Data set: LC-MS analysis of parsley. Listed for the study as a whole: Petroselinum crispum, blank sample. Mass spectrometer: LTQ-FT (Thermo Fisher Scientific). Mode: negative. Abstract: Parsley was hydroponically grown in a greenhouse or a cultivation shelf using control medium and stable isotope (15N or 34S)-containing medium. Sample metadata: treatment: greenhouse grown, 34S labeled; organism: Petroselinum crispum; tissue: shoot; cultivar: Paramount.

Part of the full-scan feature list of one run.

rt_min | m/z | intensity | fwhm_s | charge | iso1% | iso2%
45.47 | 653.1520 | 9.0e4 | 22 | 1 | 26 | -
45.47 | 697.1635 | 6.5e4 | 18 | 1 | 32 | -
45.47 | 485.1661 | 5.7e4 | 18 | - | - | -
45.47 | 1020.4582 | 5.7e4 | 25 | - | - | -
45.47 | 693.2776 | 3.3e4 | 38 | 1 | 36 | -
45.47 | 737.2367 | 3.2e4 | 18 | - | - | -
45.47 | 572.2352 | 1.7e4 | 18 | - | - | -
45.47 | 329.1603 | 1.7e4 | 36 | - | - | -
45.55 | 761.2558 | 1.1e5 | 20 | - | - | -
45.55 | 763.2647 | 9.5e4 | 17 | - | - | -
45.55 | 839.3030 | 4.7e4 | 17 | 1 | 35 | -
45.55 | 593.2822 | 4.5e4 | 42 | 1 | 29 | -
45.55 | 269.0461 | 3.8e4 | 25 | - | - | -
45.55 | 1093.3400 | 3.6e4 | 17 | - | - | -
45.55 | 768.2129 | 3.2e4 | 41 | - | - | -
45.55 | 769.2038 | 3.0e4 | 23 | - | - | -
45.55 | 461.2404 | 2.3e4 | 22 | - | - | -
45.55 | 293.0882 | 2.0e4 | 31 | - | - | -
45.55 | 376.1702 | 1.8e4 | 23 | - | - | -
45.55 | 621.2732 | 1.3e4 | 23 | - | - | -
45.55 | 623.3342 | 1.1e4 | 31 | - | - | -
45.62 | 465.2708 | 1.4e5 | 19 | 1 | 29 | -
45.62 | 515.1776 | 1.1e5 | 20 | 1 | 21 | -
45.62 | 567.3388 | 1.1e5 | 15 | - | - | -
45.62 | 1125.2903 | 8.0e4 | 10 | - | - | -
45.62 | 561.1805 | 5.1e4 | 15 | - | - | -
45.62 | 997.3115 | 5.0e4 | 23 | - | - | -
45.62 | 497.1672 | 4.3e4 | 25 | - | - | -
45.68 | 465.1984 | 5.5e4 | 19 | - | - | -
45.68 | 327.1454 | 4.2e4 | 17 | - | - | -
45.68 | 935.3041 | 3.2e4 | 16 | - | - | -
45.68 | 895.3858 | 3.0e4 | 16 | - | - | -
45.68 | 935.4557 | 3.0e4 | 13 | - | - | -
45.68 | 610.1518 | 1.6e4 | 20 | - | - | -
45.72 | 659.1828 | 6.2e4 | 12 | - | - | -
45.72 | 589.2513 | 5.4e4 | 21 | - | - | -
45.72 | 849.3483 | 4.9e4 | 21 | - | - | -
45.72 | 1128.3134 | 4.3e4 | 11 | - | - | -
45.72 | 573.1828 | 2.9e4 | 13 | - | - | -
45.72 | 481.1948 | 2.4e4 | 12 | - | - | -
